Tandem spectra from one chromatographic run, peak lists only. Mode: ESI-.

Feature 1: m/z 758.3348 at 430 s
minor: 272.096, 342.139, 345.963, 408.115, 698.982, 714.292, 741.143, 741.170
major: 304.068, 715.152, 338.053, 454.111, 692.296, 272.077, 306.070, 338.024, 376.126, 486.080, 630.134
dominant: 681.205, 715.182, 758.329

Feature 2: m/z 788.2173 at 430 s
trace: 272.086, 668.372, 715.160, 715.186, 758.411
minor: 338.037, 681.201, 788.207, 78.960, 306.080, 454.105, 758.364
major: 759.185
dominant: 243.022

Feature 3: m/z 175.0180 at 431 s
major: 78.959, 88.041
dominant: 59.014

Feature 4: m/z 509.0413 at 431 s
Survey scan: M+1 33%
trace: 96.969, 144.081, 179.041, 289.078, 299.090, 324.122, 326.941, 400.104, 491.230
minor: 344.975, 78.961, 333.072
dominant: 243.024

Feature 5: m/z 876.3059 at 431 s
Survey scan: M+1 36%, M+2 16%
trace: 558.056, 290.087, 429.211, 873.539, 201.099, 96.972, 128.028, 128.037, 210.997, 217.084, 243.022, 429.181, 466.140, 489.040, 498.036, 739.228, 815.967, 858.294
minor: 558.245, 346.044
dominant: 876.303

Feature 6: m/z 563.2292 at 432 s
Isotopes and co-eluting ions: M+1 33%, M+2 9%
trace: 114.015, 118.047, 141.070, 161.043
minor: 113.033, 299.097, 213.103, 228.057, 328.126, 448.156, 78.958, 179.052, 210.045, 282.071, 299.114, 310.107, 316.129, 324.122, 329.137, 342.136, 384.985, 402.996, 426.156
major: 519.200, 131.044, 443.176, 399.155
dominant: 563.223

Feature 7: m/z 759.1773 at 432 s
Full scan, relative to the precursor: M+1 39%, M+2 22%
trace: 224.100, 399.169, 410.121, 486.067, 519.190, 563.243, 630.127, 644.118, 681.227, 741.162, 214.045, 254.077, 258.089, 272.105, 282.068, 288.059
minor: 715.201, 338.050, 454.104, 304.055, 306.075, 715.156, 272.084, 376.131, 399.146, 563.226
major: 681.190
dominant: 759.169

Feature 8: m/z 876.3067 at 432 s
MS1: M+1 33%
trace: 759.188, 759.157, 681.212, 338.050, 290.073, 306.070, 563.223, 715.216, 759.134, 873.539, 126.054, 272.091, 304.065, 338.032, 376.126, 454.095, 454.116, 462.107, 466.152, 466.170, 486.070, 681.168, 682.210, 715.156, 716.174, 759.231, 759.312
dominant: 876.311

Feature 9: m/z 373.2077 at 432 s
minor: 59.009, 126.051, 133.015, 140.002, 152.982, 207.050, 227.101, 244.157, 283.266, 294.177, 325.066, 325.078, 338.156, 339.115, 343.099, 373.213
major: 152.996, 166.093, 113.043, 128.037, 281.097, 343.083
dominant: 171.011, 78.956, 145.100, 214.045

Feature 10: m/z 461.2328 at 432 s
minor: 109.043, 127.050, 145.093, 174.082, 175.053, 176.044, 195.047, 202.074, 221.094
major: 387.194, 179.045, 333.069, 440.143, 96.012, 144.081, 241.104, 293.081, 299.090, 353.132, 378.132, 387.208, 397.142, 444.093, 444.123
dominant: 311.088, 440.126, 417.200, 396.128

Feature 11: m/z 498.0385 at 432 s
major: 78.963, 112.039, 243.021, 289.090, 293.076, 298.196, 328.044, 335.031, 365.049, 426.008, 440.123, 468.208
dominant: 154.059, 311.093, 417.194, 417.226, 454.188

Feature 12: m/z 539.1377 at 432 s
major: 243.021, 272.954, 296.033, 341.103, 383.129, 78.953, 134.046, 143.027, 158.925, 221.058, 274.099, 281.078, 346.051, 425.110, 426.011, 539.133
dominant: 161.045, 383.113, 101.027, 179.054, 328.039, 408.013

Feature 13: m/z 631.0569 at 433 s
minor: 78.963, 110.034, 210.995, 294.920, 323.022, 511.080, 519.991, 587.315, 609.047, 609.068
major: 243.026, 294.934, 365.074, 498.020, 520.014
dominant: 631.051, 304.026

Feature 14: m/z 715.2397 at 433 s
minor: 210.993, 243.017, 290.073, 290.096, 304.040, 365.068, 631.023, 655.973, 681.186
major: 631.051, 654.969
dominant: 715.246

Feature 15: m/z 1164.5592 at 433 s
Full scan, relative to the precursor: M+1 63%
trace: 346.049, 704.061, 728.103, 728.311, 1104.889, 1160.906
major: 728.156
dominant: 1164.562

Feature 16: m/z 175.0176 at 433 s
major: 78.960
dominant: 59.019

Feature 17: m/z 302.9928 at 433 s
minor: 87.054, 96.967, 128.031, 230.110
major: 102.059, 127.050, 128.039
dominant: 78.963, 145.063

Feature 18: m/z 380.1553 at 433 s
major: 100.048, 146.044, 154.063, 229.128, 74.010, 143.039, 154.068, 207.121, 221.096, 225.088, 251.111, 264.098, 336.999
dominant: 78.959

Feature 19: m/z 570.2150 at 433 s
minor: 185.055, 243.021, 259.087, 326.100, 407.025, 408.149, 480.168, 510.201, 527.184, 540.197, 540.288, 540.308
major: 349.119, 526.287
dominant: 570.211, 450.167, 526.184

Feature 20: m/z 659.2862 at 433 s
major: 349.127, 350.175, 350.201, 540.050, 570.201, 154.061, 155.048, 179.058, 318.008, 538.966, 570.227, 614.274, 615.222, 615.316, 616.236, 641.269
dominant: 615.246, 570.315

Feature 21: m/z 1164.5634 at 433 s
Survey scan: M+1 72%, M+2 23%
major: 570.318, 615.225, 659.198, 660.280
dominant: 659.292, 1160.901

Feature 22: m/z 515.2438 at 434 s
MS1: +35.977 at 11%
minor: 115.001, 125.026, 132.030, 167.039, 179.043, 210.077, 219.061, 242.091, 264.055, 272.063, 302.081, 311.135, 346.059, 357.228, 381.220, 396.100, 400.188, 426.008, 480.149, 498.029
major: 180.043, 200.109, 293.127, 471.244, 471.262
dominant: 400.225, 399.239

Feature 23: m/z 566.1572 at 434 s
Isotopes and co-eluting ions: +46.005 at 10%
minor: 96.960, 105.998, 197.054, 271.058, 322.040, 323.017, 336.048, 345.142, 366.944, 383.126, 399.227, 400.227, 408.009, 506.023, 515.266, 516.143, 522.239, 548.165
major: 566.158, 211.007, 243.021, 272.086, 304.067, 324.025, 399.219, 400.211, 515.237
dominant: 61.989

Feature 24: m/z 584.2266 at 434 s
minor: 78.960, 157.058, 380.005, 96.967, 134.045, 142.053, 197.058, 243.019, 304.057, 340.122, 360.964, 399.227, 424.950, 429.994, 522.175, 539.975, 541.200, 566.041, 566.201
major: 540.203
dominant: 584.220

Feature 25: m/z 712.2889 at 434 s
minor: 491.170, 668.251, 682.088, 694.282, 96.956, 272.058, 346.054, 370.033, 408.015, 447.169, 461.177, 540.046, 584.230, 611.248, 625.258, 664.095, 664.120, 681.949, 682.169, 682.228, 682.265, 683.120
major: 682.133, 491.201
dominant: 712.291

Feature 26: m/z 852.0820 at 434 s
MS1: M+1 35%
trace: 429.985, 712.269, 815.991, 830.023, 830.140, 834.072
minor: 830.116, 712.141, 810.041, 810.061
major: 830.095
dominant: 852.076

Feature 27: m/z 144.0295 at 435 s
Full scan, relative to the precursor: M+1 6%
dominant: 99.922

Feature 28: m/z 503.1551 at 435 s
minor: 179.047, 179.058, 196.004, 221.054, 226.991, 259.017, 364.945
major: 383.104, 78.959, 119.032, 161.049, 211.001, 243.019, 258.999, 302.990
dominant: 96.961

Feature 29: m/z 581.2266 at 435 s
minor: 96.961, 158.927, 238.995, 328.032, 346.041, 346.057, 426.006, 462.168, 562.983, 564.017, 564.050, 118.050, 208.992, 210.995, 243.026, 272.947, 315.124, 336.043, 336.074, 337.056, 407.051, 407.993
major: 323.020, 384.985, 402.996, 537.200
dominant: 540.047, 563.020

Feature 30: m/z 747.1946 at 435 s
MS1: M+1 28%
trace: 78.951, 113.034, 244.035, 323.012, 328.042, 346.041, 384.985, 402.987, 408.007, 447.996, 562.986, 563.984, 747.199
minor: 540.040, 540.060, 541.043
dominant: 243.028

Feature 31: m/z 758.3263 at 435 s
major: 304.055, 306.070, 420.107, 454.114, 540.060, 715.160, 96.956, 408.004, 410.118, 486.064, 741.166, 747.169, 747.195
dominant: 243.021, 681.179, 272.091, 338.040, 540.040, 681.220, 715.201

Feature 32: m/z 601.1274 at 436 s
trace: 540.050, 79.958
minor: 346.046, 558.056
dominant: 96.961

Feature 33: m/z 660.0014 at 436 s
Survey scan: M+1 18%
trace: 606.073, 408.010, 290.087, 392.908, 312.932, 328.044, 580.027, 96.963, 392.891, 330.944, 541.060, 272.954, 346.049, 384.974, 425.997, 520.017, 211.003, 490.003, 522.031, 527.952, 545.957, 633.189, 657.911, 657.932
minor: 632.199, 447.999
major: 540.044
dominant: 659.992

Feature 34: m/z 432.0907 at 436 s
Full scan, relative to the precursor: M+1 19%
trace: 334.052, 79.956, 134.046, 158.923, 335.060, 328.042, 346.048
minor: 78.958
dominant: 96.959

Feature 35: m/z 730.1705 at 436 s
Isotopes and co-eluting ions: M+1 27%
trace: 540.053, 290.087
minor: 388.051, 730.174, 633.195, 660.013
major: 96.960
dominant: 632.195

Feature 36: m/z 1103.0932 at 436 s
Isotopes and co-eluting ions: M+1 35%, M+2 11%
trace: 891.063, 96.959, 522.034, 659.988, 891.101, 96.954, 388.037, 388.062, 439.071, 541.053, 558.056, 633.206, 756.005, 1067.045, 1086.086, 1099.608, 1085.012, 290.084, 522.050, 604.413, 633.231, 641.980, 659.952, 730.162
minor: 540.053, 632.195, 1085.072
dominant: 1103.087

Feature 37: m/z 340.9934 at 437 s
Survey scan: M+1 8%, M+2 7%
trace: 79.958
dominant: 96.960

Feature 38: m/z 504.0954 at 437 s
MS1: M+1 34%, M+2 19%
trace: 79.956, 128.033, 148.043, 158.921, 282.042, 406.110, 422.030, 504.096
minor: 78.963, 200.929, 282.030, 176.930, 259.074, 300.045, 406.144, 422.015
dominant: 96.962

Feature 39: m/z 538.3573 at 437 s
minor: 128.037, 158.921, 282.047, 406.099
dominant: 96.958

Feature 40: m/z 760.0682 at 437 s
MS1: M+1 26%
trace: 541.056, 426.014, 559.062, 662.105, 328.044
minor: 638.020, 346.059
major: 540.050
dominant: 558.059

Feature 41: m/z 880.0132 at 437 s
trace: 328.034, 328.052, 338.055, 541.033, 638.013, 657.924, 760.168, 782.006, 880.008
minor: 782.061, 662.105, 96.960, 346.062, 407.992, 559.052, 637.999, 660.995, 760.137
major: 216.906
dominant: 558.062, 660.002, 540.046

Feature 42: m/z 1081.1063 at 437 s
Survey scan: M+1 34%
trace: 216.908, 522.053, 541.049, 558.046, 1063.097, 522.037, 659.977, 734.033, 967.083, 346.056, 426.020, 638.002, 638.020, 660.016, 675.090, 734.059, 752.054, 869.092, 967.039, 1063.138, 1077.679, 1077.716
dominant: 1081.104, 540.053

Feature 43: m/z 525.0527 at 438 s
minor: 78.959, 174.983, 256.952, 408.990, 111.025, 128.029, 141.013, 160.924, 176.927, 200.931, 257.949, 271.042, 273.948, 304.031, 313.024, 323.025, 383.107, 409.012, 411.010
major: 158.927, 525.053, 272.956, 305.021, 499.031, 96.958
dominant: 402.999, 384.971, 254.943

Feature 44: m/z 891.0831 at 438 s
major: 770.083, 96.961, 463.105, 608.895, 670.971, 770.029, 777.032
dominant: 540.047, 874.050

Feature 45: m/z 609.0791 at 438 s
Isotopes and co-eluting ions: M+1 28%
trace: 404.998, 405.997, 402.988, 285.043, 364.006, 282.040, 284.047, 283.042, 272.961, 403.990, 362.006, 365.007, 158.928, 78.956, 363.004, 274.961, 499.006, 326.034, 323.027, 325.033, 305.017, 324.031, 302.049
minor: 386.989, 387.985, 384.983, 385.984
dominant: 609.082

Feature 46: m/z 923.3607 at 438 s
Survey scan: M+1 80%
trace: 160.927, 176.934, 274.966, 282.045, 283.030, 285.038, 326.032, 361.995, 364.014, 365.015, 385.973, 402.982
minor: 609.041, 387.991, 661.267, 78.956, 284.040, 385.987, 386.978, 405.980, 540.047, 610.061, 610.095, 790.327, 808.331, 906.351
major: 905.315
dominant: 609.076

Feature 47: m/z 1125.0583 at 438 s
minor: 924.363, 540.018, 609.055, 609.076, 663.951, 905.332, 993.045, 1088.988, 1107.068
major: 1107.035
dominant: 923.355

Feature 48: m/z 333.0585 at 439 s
minor: 171.007, 259.026, 96.974
major: 78.961
dominant: 152.999, 241.019

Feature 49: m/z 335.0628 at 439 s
trace: 80.962, 154.009, 173.010, 223.001, 242.010
minor: 155.001, 243.026, 171.005, 243.010, 96.972, 259.013
major: 78.959
dominant: 152.994, 241.012, 333.056

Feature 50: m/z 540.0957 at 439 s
trace: 384.977, 305.019, 409.018, 402.987, 290.966, 329.040, 442.073
minor: 96.969, 174.983, 210.997, 111.021, 192.992
major: 78.960, 346.059, 134.048
dominant: 272.956, 328.044, 426.023, 408.012, 158.923

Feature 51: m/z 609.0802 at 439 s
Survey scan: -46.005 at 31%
trace: 540.053, 384.977, 328.042, 272.961, 404.995, 364.003, 406.000, 365.012, 158.928, 408.004, 78.960, 282.040, 283.044, 284.040, 363.006, 285.045, 426.017, 323.024, 274.963, 346.051, 404.000, 326.032, 402.993, 301.049
minor: 386.984, 387.988, 385.986
dominant: 609.078

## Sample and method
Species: Homo sapiens
Mass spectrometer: ABI Sciex 6600 TripleTOF
Genotype: circLARP2 knockout
Material: Cultured cells
Strain: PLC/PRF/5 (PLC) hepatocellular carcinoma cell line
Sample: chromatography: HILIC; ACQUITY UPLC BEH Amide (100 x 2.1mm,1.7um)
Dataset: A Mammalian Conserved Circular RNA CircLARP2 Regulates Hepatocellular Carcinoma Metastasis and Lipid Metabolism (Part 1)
